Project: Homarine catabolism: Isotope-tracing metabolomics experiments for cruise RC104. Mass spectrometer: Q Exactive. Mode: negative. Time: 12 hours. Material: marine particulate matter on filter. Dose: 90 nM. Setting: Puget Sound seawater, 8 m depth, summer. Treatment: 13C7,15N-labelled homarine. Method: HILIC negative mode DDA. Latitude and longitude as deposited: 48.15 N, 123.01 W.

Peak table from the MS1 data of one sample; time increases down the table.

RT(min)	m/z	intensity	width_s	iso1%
12.59	105.9881	1.5e4	64	-
12.59	61.0052	1.3e4	52	-
12.59	110.0234	1.2e4	32	-
12.61	193.0711	1.8e4	18	-
12.61	274.9444	1.7e4	98	-
12.61	172.0089	1.5e4	7	-
12.61	271.9003	1.5e4	28	-
12.63	244.0587	3.9e4	24	-
12.63	78.9577	2.1e4	27	-
12.63	202.0726	2.1e4	42	-
12.63	116.0241	1.8e4	16	-
12.63	174.0663	1.5e4	44	-
12.63	134.9849	1.3e4	40	-
12.66	215.9942	7.9e4	5	-
12.66	61.0019	2.0e4	73	-
12.68	129.0181	2.4e4	18	-
12.68	665.2143	2.3e4	22	-
12.68	250.9219	1.7e4	20	-
12.68	248.9729	1.4e4	45	-
12.70	148.0505	8.9e4	7	-
12.70	68.0128	7.4e4	5	-
12.70	95.0238	5.5e4	5	-
12.70	107.0237	4.7e4	7	-
12.70	138.0661	4.2e4	5	-
12.70	66.0084	3.4e4	14	-
12.70	121.0395	3.1e4	15	-
12.70	125.0344	2.9e4	19	-
12.70	137.0344	2.3e4	37	-
12.70	140.0453	1.9e4	24	-
12.70	133.0588	1.6e4	50	-
12.70	84.0270	1.3e4	9	-
12.72	144.0556	3.0e4	14	-
12.72	161.0460	1.8e4	11	-
12.72	296.8973	1.5e4	21	-
12.72	161.0823	1.5e4	22	-
12.72	92.0321	1.3e4	17	-
12.72	262.9011	1.2e4	10	-
12.72	200.0933	1.2e4	6	-
12.75	155.9992	5.2e4	114	-
12.75	241.9227	1.6e4	37	-
12.75	133.0259	1.4e4	17	-
12.77	61.0165	6.3e4	7	-
12.77	264.4120	1.4e4	10	-
12.77	152.0342	1.2e4	36	-
12.80	61.1150	8.6e4	5	-
12.80	145.0508	8.1e4	8	-
12.80	211.2789	4.8e4	24	-
12.80	61.0360	4.2e4	11	-
12.80	125.8987	1.5e4	31	-
12.80	212.3613	1.3e4	24	-
12.80	211.7862	1.2e4	14	-
12.80	122.9663	1.2e4	10	-
12.84	147.0288	6.4e4	38	-
12.84	341.1084	3.1e4	14	-
12.84	323.0283	2.2e4	19	-
12.84	84.0190	1.5e4	23	-
12.84	138.0297	1.4e4	31	-
12.84	187.9299	1.4e4	9	-
12.84	92.9742	1.4e4	52	-
12.84	102.9873	1.2e4	47	-
12.87	211.2793	4.4e4	13	-
12.87	84.0077	3.0e4	6	-
12.87	121.0314	1.6e4	16	-
12.87	310.8974	1.2e4	21	-
12.89	88.0391	7.7e4	123	-
12.89	65.9972	1.8e4	14	-
12.89	61.0038	1.4e4	27	-
12.91	171.0054	5.4e4	27	-
12.91	118.0214	2.1e4	5	-
12.91	96.9834	1.4e4	17	-
12.91	158.9552	1.4e4	40	-
12.93	61.1150	7.6e4	16	-
12.93	166.0613	1.2e4	32	-
12.96	61.0168	8.3e4	6	-
12.96	61.1150	7.2e4	9	-
12.96	415.1454	5.9e4	16	27
12.96	101.0231	3.6e4	25	-
12.97	141.0002	6.6e4	25	-
12.97	157.9968	1.7e4	55	-
12.99	145.0131	6.5e4	19	-
12.99	261.9128	2.0e4	8	-
12.99	275.1248	1.8e4	20	-
12.99	230.9542	1.6e4	16	-
12.99	290.9220	1.3e4	50	-
12.99	94.9556	1.2e4	10	-
13.01	167.9961	4.7e4	23	-
13.01	131.0350	4.1e4	12	-
13.01	245.9133	1.3e4	15	-
13.04	214.9330	2.8e4	21	-
13.04	253.9021	1.3e4	32	-
13.06	212.1315	3.3e4	18	-
13.06	235.1208	2.2e4	82	-
13.06	421.0749	2.0e4	20	-
13.06	264.9103	1.7e4	39	-
13.09	150.0299	1.9e4	10	-
13.09	172.9569	1.4e4	15	-
13.09	132.0191	1.2e4	12	-
13.11	130.0398	7.7e4	5	-
13.11	157.0510	5.8e4	5	-
13.11	171.0666	5.6e4	8	-
13.11	133.0508	5.3e4	19	-
13.11	93.0081	4.3e4	5	-
13.11	90.0084	4.1e4	7	-
13.11	144.0555	3.0e4	13	-
13.11	160.0506	2.9e4	10	-
13.11	119.0238	2.3e4	11	-
13.11	135.0551	2.2e4	10	-
13.11	187.0616	2.1e4	5	-
13.11	119.0602	2.1e4	7	-
13.11	107.0367	1.8e4	32	-
13.11	76.9967	1.6e4	44	-
13.11	326.8748	1.6e4	7	-
13.11	164.0455	1.5e4	18	-
13.11	184.0620	1.5e4	8	-
13.11	165.0772	1.4e4	18	-
13.11	262.9011	1.4e4	22	-
13.11	117.0193	1.3e4	9	-
13.15	340.9159	1.4e4	58	-
13.18	61.1152	2.4e4	9	-
13.18	61.0257	1.8e4	19	-
13.21	164.9384	2.7e4	57	-
13.21	220.9439	1.8e4	32	-
13.21	254.9126	1.6e4	20	-
13.21	160.9533	1.5e4	61	-
13.21	261.9129	1.3e4	8	-
13.23	177.0395	1.6e4	21	-
13.23	295.8870	1.2e4	23	-
13.25	273.1566	7.4e4	16	-
13.25	221.1539	1.3e4	47	-
13.28	333.0588	1.5e4	12	-
13.28	262.9117	1.4e4	10	-
13.30	301.1627	8.7e4	18	-
13.32	267.9022	1.2e4	46	-
13.34	61.0167	8.8e4	20	-
13.34	121.0282	7.5e4	24	-
13.34	94.9629	4.7e4	123	-
13.34	135.9815	2.7e4	128	-
13.34	173.0459	2.1e4	43	-
13.34	228.0694	1.5e4	48	-
13.34	140.0454	1.3e4	14	-
13.34	239.1396	1.2e4	15	-
13.36	175.0239	8.1e4	18	-
13.36	121.0507	7.1e4	20	-
13.36	119.0238	2.4e4	18	-
13.36	198.0779	2.4e4	18	-
13.36	202.0726	2.0e4	16	-
13.36	125.8987	1.7e4	11	-
13.36	190.0726	1.6e4	9	-
13.36	117.0445	1.4e4	7	-
13.36	319.8850	1.3e4	22	-
13.36	119.0602	1.3e4	7	-
13.38	259.1408	8.8e4	16	12
13.38	288.9576	1.5e4	57	-
13.38	161.0822	1.4e4	35	-
13.38	165.0772	1.2e4	14	-
13.40	103.0023	9.1e4	32	-
13.40	227.0573	1.2e4	14	-
13.42	133.0508	6.0e4	13	-
13.42	166.0216	2.6e4	20	-
13.42	139.0501	1.8e4	37	-
13.42	216.0883	1.6e4	13	-
13.42	117.0193	1.5e4	9	-
13.42	151.0614	1.4e4	13	-
13.42	255.9226	1.4e4	29	-
13.44	115.0024	3.8e4	31	-
13.44	82.0047	1.8e4	19	-
13.44	69.0081	1.7e4	10	-
13.44	129.0545	1.7e4	23	-
13.44	280.9051	1.6e4	29	-
13.44	76.9867	1.5e4	9	-
13.44	94.9125	1.3e4	17	-
13.44	87.0187	1.3e4	26	-
13.47	174.9401	4.1e4	66	-
13.47	146.0236	2.1e4	106	-
13.47	194.9692	1.7e4	58	-
13.47	200.9529	1.5e4	106	-
13.49	212.1313	4.3e4	34	-
13.49	211.9113	4.0e4	9	-
13.49	108.0383	2.2e4	24	-
13.49	316.9011	2.0e4	37	-
13.49	199.9563	1.4e4	30	-
13.49	105.9346	1.3e4	62	-
13.49	160.0618	1.2e4	12	-
13.51	131.0351	8.5e4	5	-
13.51	118.0398	7.3e4	18	-
13.51	171.0666	7.0e4	5	-
13.51	90.0084	4.5e4	8	-
13.51	121.0395	3.3e4	19	-
13.51	138.0185	2.3e4	81	-
13.51	120.0190	2.0e4	19	-
13.51	245.9133	1.9e4	18	-
13.51	211.7862	1.7e4	26	-
13.51	166.0612	1.7e4	18	-
13.51	274.9089	1.4e4	18	-
13.54	61.0364	2.2e4	23	-
13.54	314.8807	1.5e4	6	-
13.54	293.1757	1.3e4	41	-
13.56	211.2788	5.8e4	9	-
13.56	298.9029	1.5e4	26	-
13.57	212.8742	5.9e4	9	-
13.57	174.9402	4.8e4	37	-
13.57	212.0186	3.6e4	10	-
13.57	117.0908	1.5e4	60	-
13.57	61.0080	1.3e4	37	-
13.61	116.9583	2.5e4	14	-
13.61	190.9178	2.5e4	113	-
13.61	115.0500	1.3e4	26	-
13.63	137.0264	5.0e4	26	-
13.63	61.0164	5.0e4	4	-
13.63	101.0343	2.5e4	8	-
13.63	152.9852	1.8e4	17	-
13.63	61.0201	1.7e4	36	-
13.63	271.9002	1.6e4	37	-
13.63	135.0197	1.6e4	25	-
13.63	166.9513	1.2e4	17	-
13.66	76.9867	1.4e4	16	-
13.68	75.0074	5.9e4	124	-
13.68	198.9553	4.1e4	115	-
13.68	212.0172	4.0e4	48	-
13.68	188.9535	3.8e4	93	-
13.68	125.8987	1.5e4	20	-
13.68	95.0601	1.3e4	20	-
13.71	98.0346	1.8e4	18	-
13.71	84.0190	1.4e4	20	-
13.73	259.0221	1.9e4	29	-
13.73	212.0254	1.8e4	92	-
13.73	274.9216	1.8e4	62	-
13.75	142.9620	2.3e4	179	-
13.75	256.9216	1.8e4	14	-
13.75	254.9125	1.6e4	36	-
13.75	190.0724	1.5e4	18	-
13.77	123.0187	1.9e4	15	-
13.77	245.9135	1.7e4	25	-
13.77	194.9692	1.6e4	22	-
13.77	290.9221	1.5e4	27	-
13.77	166.0612	1.4e4	15	-
13.79	131.0351	5.5e4	5	-
13.79	104.0241	1.9e4	15	-
13.79	138.0297	1.6e4	42	-
13.79	140.0454	1.6e4	17	-
13.79	174.0663	1.3e4	14	-
13.83	61.1149	8.2e4	8	-
13.83	263.9115	2.4e4	21	-
13.85	174.9734	2.8e4	79	-
13.85	212.3615	1.5e4	12	-
13.85	90.9322	1.4e4	37	-
13.85	125.8986	1.4e4	17	-
13.88	212.8757	1.7e4	13	-
13.88	284.2673	1.7e4	166	-
13.88	253.9240	1.7e4	13	-
13.90	61.1151	7.1e4	8	-
13.90	272.9240	4.5e4	88	-
13.90	166.9513	1.7e4	14	-
13.90	248.9729	1.2e4	15	-
13.92	156.9421	6.8e4	123	-
13.92	142.9797	2.4e4	30	-
13.92	262.4132	1.3e4	8	-
13.94	214.9330	3.1e4	52	-
13.94	199.9563	1.6e4	19	-
13.96	207.9523	3.7e4	116	-
13.96	248.9649	2.0e4	67	-
13.96	220.9439	1.7e4	17	-
13.96	187.9297	1.4e4	8	-
13.99	191.9747	6.4e4	99	-
13.99	180.9571	3.2e4	59	-
13.99	119.0602	1.9e4	17	-
14.01	149.9616	4.5e4	118	-
14.01	340.9160	1.5e4	43	-
14.03	222.9293	4.2e4	85	-
14.03	304.8863	2.0e4	10	-
14.03	267.9024	1.9e4	14	-
14.03	264.9102	1.6e4	24	-
14.05	211.2782	7.2e4	7	-
14.05	212.1229	2.3e4	70	-
14.05	84.0190	2.0e4	10	-
14.05	160.0618	1.5e4	13	-
14.05	123.6548	1.5e4	12	-
14.05	142.0399	1.3e4	14	-
14.07	256.9462	5.4e4	112	-
14.07	283.6359	5.1e4	139	-
14.07	144.9743	2.8e4	69	-
14.07	61.0016	2.7e4	10	-
14.07	257.9470	2.2e4	25	-
14.07	256.2359	2.1e4	41	-
14.07	264.4119	2.1e4	27	-
14.09	238.9482	2.7e4	29	-
14.09	250.9219	2.3e4	14	-
14.09	133.0588	2.0e4	22	-
14.09	274.9089	1.8e4	20	-
14.09	211.0664	1.6e4	18	-
14.09	322.9180	1.5e4	22	-
14.09	314.8807	1.4e4	11	-
14.09	210.0776	1.3e4	11	-
14.09	200.0931	1.2e4	10	-
14.11	211.9116	5.7e4	16	-
14.11	212.0160	5.0e4	11	-
14.11	208.9491	4.4e4	110	-
14.11	264.9427	2.7e4	28	-
14.11	141.9652	2.4e4	29	-
14.11	221.1539	1.4e4	30	-
14.13	92.0492	4.4e4	26	-
14.13	259.0222	3.2e4	22	-
14.13	230.9668	2.8e4	48	-
14.13	212.0263	2.4e4	10	-
14.13	93.0164	2.3e4	30	-
14.13	184.0065	2.0e4	17	-
14.13	61.0026	1.9e4	13	-
14.15	61.0185	6.0e4	9	-
14.15	94.9917	4.1e4	33	-
14.15	270.0654	3.0e4	17	-
14.15	116.0241	3.0e4	22	-
14.15	108.0554	2.7e4	31	-
14.15	94.0285	2.6e4	25	-
14.15	120.0191	2.1e4	27	-
14.15	116.0191	2.0e4	25	-
14.15	117.0194	1.8e4	42	-
14.15	171.1381	1.7e4	51	-
14.15	168.9802	1.6e4	17	-
14.15	123.6778	1.3e4	11	-
14.17	131.0351	8.0e4	13	-
14.17	107.0238	6.0e4	21	-
14.17	97.0394	5.6e4	26	-
14.17	113.0343	3.4e4	9	-
14.17	133.0395	2.7e4	13	-
14.17	135.0552	2.6e4	13	-
14.17	183.0667	1.8e4	13	-
14.17	79.0288	1.4e4	11	-
14.17	95.0601	1.4e4	16	-
14.17	275.8909	1.2e4	8	-
14.20	146.0712	3.1e4	21	-
14.20	173.9767	2.4e4	78	-
14.20	119.0602	2.2e4	13	-
14.20	211.7863	1.9e4	17	-
14.20	212.3618	1.7e4	9	-
14.20	149.0081	1.5e4	25	-
14.22	172.9759	8.8e4	121	-
14.22	146.0964	2.1e4	22	-
14.22	356.8938	2.0e4	14	-
14.22	215.0671	1.4e4	11	-
14.24	211.2789	7.0e4	17	-
14.24	148.1120	5.2e4	72	-
14.24	212.0173	4.7e4	31	-
14.24	134.0712	2.7e4	22	-
14.24	109.0758	2.5e4	26	-
14.24	110.0428	2.4e4	62	-
14.24	300.9236	2.0e4	21	-
14.26	165.0772	2.5e4	11	-
14.26	228.0694	1.9e4	42	-
14.26	161.0822	1.6e4	20	-
14.26	157.0109	1.5e4	15	-
14.26	135.0346	1.4e4	22	-
14.27	175.0616	5.6e4	7	-
14.27	150.9583	5.2e4	66	-
14.27	162.0662	5.2e4	15	-
14.27	186.0776	4.9e4	9	-
14.27	172.0618	4.2e4	8	-
14.27	187.0617	4.1e4	6	-
14.27	146.0348	3.2e4	23	-
14.27	173.0823	2.9e4	7	-
14.27	160.0506	2.9e4	21	-
14.27	198.0778	2.9e4	12	-
14.27	156.0556	2.8e4	11	-
14.27	80.0104	2.8e4	32	-
14.27	161.0459	2.6e4	23	-
14.27	177.0772	2.6e4	15	-
14.27	241.9229	2.6e4	21	-
14.27	184.0620	2.6e4	26	-
14.27	138.0297	2.1e4	13	-
14.27	89.0131	1.9e4	23	-
14.27	69.0081	1.9e4	23	-
14.27	185.0824	1.3e4	12	-
14.29	134.8638	2.1e4	34	-
14.29	284.2673	1.9e4	13	-
14.29	288.9576	1.6e4	12	-
14.29	87.0187	1.3e4	6	-
14.31	212.1321	4.6e4	17	-
14.31	114.0184	3.7e4	23	-
14.31	100.0390	3.1e4	9	-
14.31	140.0454	2.6e4	22	-
14.31	164.0455	2.2e4	7	-
14.31	158.9553	1.5e4	11	-
14.31	92.9661	1.2e4	8	-
14.33	66.0084	7.2e4	5	-
14.33	124.0504	7.0e4	26	-
14.33	110.0347	6.0e4	22	-
14.33	65.9972	5.9e4	6	-
14.33	125.0344	4.5e4	17	-
14.33	93.0081	4.3e4	8	-
14.33	149.0458	4.3e4	15	-
14.33	111.0187	4.2e4	23	-
14.33	152.0454	3.0e4	25	-
14.33	144.0555	2.9e4	31	-
14.33	202.0726	2.5e4	30	-
14.33	127.0501	2.5e4	17	-
14.33	150.0298	2.4e4	15	-
14.33	139.0501	2.4e4	19	-
14.33	84.0190	2.1e4	10	-
14.33	135.0300	2.1e4	16	-
14.33	190.0725	2.0e4	6	-
14.33	108.0384	1.9e4	15	-
